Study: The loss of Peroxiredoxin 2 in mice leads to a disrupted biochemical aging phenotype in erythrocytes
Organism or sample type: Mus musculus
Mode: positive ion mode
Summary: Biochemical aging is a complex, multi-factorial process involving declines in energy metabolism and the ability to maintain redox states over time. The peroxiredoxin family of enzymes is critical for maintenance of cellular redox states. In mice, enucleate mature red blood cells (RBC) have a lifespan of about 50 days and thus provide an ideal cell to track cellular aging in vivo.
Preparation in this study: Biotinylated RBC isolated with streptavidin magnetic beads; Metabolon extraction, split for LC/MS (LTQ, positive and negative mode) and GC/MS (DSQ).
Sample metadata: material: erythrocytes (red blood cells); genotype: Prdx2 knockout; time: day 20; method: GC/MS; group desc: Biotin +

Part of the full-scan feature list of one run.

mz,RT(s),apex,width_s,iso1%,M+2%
72.6,395,3.3e5,2,-,-
73.0,405,2.6e6,3,11,15
207.1,405,1.8e6,3,21,13
147.1,405,5.0e5,5,13,-
295.2,405,3.2e5,2,-,-
72.6,411,3.2e5,1,-,-
73.0,414,2.7e6,1,9,16
204.2,414,2.5e6,1,24,11
218.2,414,1.5e6,1,16,6
147.1,414,6.4e5,2,-,-
188.1,414,2.9e5,2,-,-
100.1,414,2.7e5,1,14,22
207.1,414,6.1e5,14,-,-
241.1,415,2.1e6,1,20,10
72.4,415,4.0e5,2,-,-
256.1,415,3.8e5,1,30,9
113.2,415,3.1e5,1,-,-
72.1,422,3.5e5,1,-,-
216.2,422,3.2e5,1,-,-
218.3,426,5.6e5,1,-,-
117.1,426,3.7e5,1,-,-
73.0,426,1.4e6,1,8,-
219.2,426,4.7e5,1,20,-
217.7,426,2.8e5,1,-,-
126.1,444,6.3e6,1,8,1
125.1,444,7.0e5,1,-,-
75.0,444,3.7e5,2,-,-
72.2,465,3.2e5,2,-,-
73.1,465,1.1e6,2,-,-
281.1,465,6.1e5,1,21,16
91.1,469,3.8e6,1,-,-
190.2,469,1.0e6,1,-,-
147.1,469,6.7e5,3,18,17
105.1,469,3.3e5,1,-,-
92.1,470,3.5e6,1,8,2
73.0,470,1.8e6,1,10,-
281.1,470,8.5e5,1,31,23
57.1,470,5.8e5,1,-,-
77.0,470,4.3e5,1,-,-
89.8,470,3.7e5,1,-,-
65.1,470,3.2e5,1,-,-
133.1,470,3.1e5,1,-,-
78.0,470,2.8e5,1,-,-
90.5,470,4.2e5,1,-,-
73.1,473,1.1e6,1,12,-
147.1,473,6.1e5,2,19,11
196.1,484,8.8e6,1,16,4
147.1,484,7.8e5,2,14,17
72.2,484,4.5e5,1,-,-
270.1,484,3.4e5,1,-,-
73.0,484,3.9e6,1,10,12
195.2,484,9.0e5,1,-,-
77.0,484,4.7e5,1,-,-
146.5,484,3.6e5,2,-,-
232.2,487,3.0e5,1,-,-
155.4,489,4.5e5,1,-,-
258.1,489,2.8e5,2,29,-
156.1,489,3.4e6,1,14,5
73.0,489,2.6e6,2,10,16
147.1,489,6.6e5,2,17,13
72.3,489,2.8e5,3,-,-
230.2,490,5.2e5,2,25,8
115.1,503,3.4e5,1,-,-
73.0,503,5.9e5,2,-,-
142.2,528,5.0e5,1,-,-
246.2,529,9.1e5,1,20,8
128.0,529,3.4e5,1,-,-
73.0,530,1.3e6,1,11,17
147.1,530,4.8e5,4,-,-
451.0,545,5.2e5,2,45,13
451.3,545,3.4e5,1,-,-
73.1,545,6.1e5,1,-,-
92.1,558,3.0e6,1,8,3
91.1,558,2.6e6,1,-,-
218.3,558,7.8e5,1,23,-
133.2,558,3.2e5,1,-,-
73.0,561,4.7e6,1,9,14
277.2,561,3.5e6,1,26,6
292.3,561,1.6e6,1,21,6
57.1,561,7.8e5,1,10,10
221.2,561,7.1e5,1,24,7
165.0,561,3.5e5,1,-,-
72.3,573,6.5e5,2,-,-
73.0,574,5.4e6,1,9,13
227.2,574,3.3e6,1,22,13
147.1,574,2.6e6,1,16,7
203.2,574,1.9e6,1,20,12
317.2,574,7.6e5,1,-,-
128.1,574,7.0e5,1,-,-
156.1,574,5.4e5,2,-,-
216.2,574,5.0e5,1,-,-
126.1,574,5.0e5,2,-,-
226.0,574,4.5e5,2,-,-
155.1,574,4.2e5,1,-,-
318.2,574,3.0e5,1,-,-
131.1,574,2.8e5,1,-,-
202.3,574,2.7e5,1,-,-
211.2,574,3.3e5,1,-,-
73.0,583,1.5e7,1,12,-
117.0,583,1.1e7,1,9,4
75.0,583,1.0e7,1,7,4
271.3,583,9.8e6,1,20,6
129.1,583,4.5e6,1,-,-
132.1,583,3.0e6,1,-,-
145.1,583,2.2e6,1,14,-
55.1,583,2.2e6,1,-,-
131.1,583,1.8e6,1,-,-
69.1,583,1.0e6,1,-,-
130.1,583,9.6e5,1,-,-
270.4,583,9.2e5,2,-,-
57.1,583,6.5e5,1,-,-
133.1,583,6.2e5,1,-,-
115.7,583,6.1e5,2,-,-
71.2,583,4.9e5,1,-,-
269.5,583,4.8e5,2,-,-
227.3,583,4.6e5,1,25,20
95.1,583,4.4e5,1,-,-
61.1,583,4.3e5,1,8,9
81.1,583,3.9e5,2,-,-
243.2,583,3.7e5,1,23,7
128.2,583,3.6e5,2,-,-
115.1,583,3.4e5,1,-,-
54.3,583,3.4e5,1,-,-
67.1,583,3.3e5,2,-,-
59.1,583,3.3e5,1,-,-
98.0,583,3.3e5,2,-,-
83.1,583,3.2e5,1,-,-
58.1,583,2.8e5,1,-,-
128.7,583,2.4e6,2,-,-
116.2,583,1.8e6,2,-,-
56.1,583,4.7e5,1,-,-
201.1,583,4.6e5,2,-,-
143.1,583,3.7e5,1,-,-
97.1,583,3.5e5,1,-,-
159.2,583,3.3e5,1,-,-
299.2,584,7.6e5,1,21,15
357.2,584,4.3e5,1,-,-
253.0,590,5.4e5,2,30,11
156.1,590,9.8e5,1,18,8
245.2,590,2.7e5,1,18,-
73.0,590,1.7e6,2,10,25
155.2,590,5.4e5,1,-,-
299.2,591,3.2e5,3,-,-
315.1,592,4.8e5,3,-,-
299.2,601,1.6e6,1,-,-
357.1,601,9.4e5,1,26,19
387.2,601,5.2e5,1,42,29
315.1,601,4.8e5,1,-,-
218.1,602,2.0e7,1,17,9
226.1,602,9.4e6,1,26,-
147.1,602,4.3e6,1,16,8
228.1,602,3.2e6,1,16,7
216.7,602,1.4e6,2,-,-
300.2,602,1.2e6,1,-,-
211.1,602,7.6e5,1,24,18
72.0,602,6.3e5,2,-,-
146.1,602,6.0e5,1,-,-
101.1,602,5.9e5,1,-,-
132.2,602,5.5e5,1,-,-
133.1,602,5.4e5,1,17,16
302.1,602,5.2e5,1,23,9
301.1,602,5.1e5,1,-,-
59.1,602,4.5e5,1,-,-
224.2,602,4.0e5,1,-,-
103.1,602,3.5e5,1,8,21
71.2,602,3.3e5,2,-,-
117.0,602,2.7e5,1,-,-
73.0,602,2.1e7,1,9,9
100.1,602,1.9e6,1,-,-
217.2,602,1.6e6,1,-,-
216.3,602,8.7e5,2,-,-
125.1,602,6.8e5,1,-,-
224.9,602,6.7e5,1,-,-
132.0,602,4.6e5,2,-,-
130.1,602,4.3e5,1,-,-
215.1,602,4.1e5,1,-,-
130.9,602,3.6e5,1,-,-
58.1,602,2.7e5,1,-,-
210.2,602,2.7e5,1,-,-
99.1,602,2.7e5,1,-,-
73.0,606,8.3e5,2,-,-
142.1,607,5.3e5,1,11,6
73.0,620,5.4e5,2,-,-
73.1,631,1.4e6,1,11,-
147.1,631,3.4e5,7,-,-
92.1,636,3.0e6,1,12,2
91.1,636,2.7e6,1,-,-
246.3,636,5.7e5,1,22,-
57.1,636,4.0e5,1,10,-
133.1,636,3.3e5,1,-,-
105.1,636,3.1e5,1,-,-
154.1,643,2.9e5,2,-,-
230.0,644,2.7e5,2,-,-
73.0,644,2.8e6,1,9,8
317.3,644,1.4e6,1,36,13
156.1,644,7.4e5,1,14,7
128.2,644,4.9e5,1,-,-
230.2,644,4.4e5,1,-,-
175.2,644,3.2e5,1,-,-
174.2,644,1.3e6,1,-,-
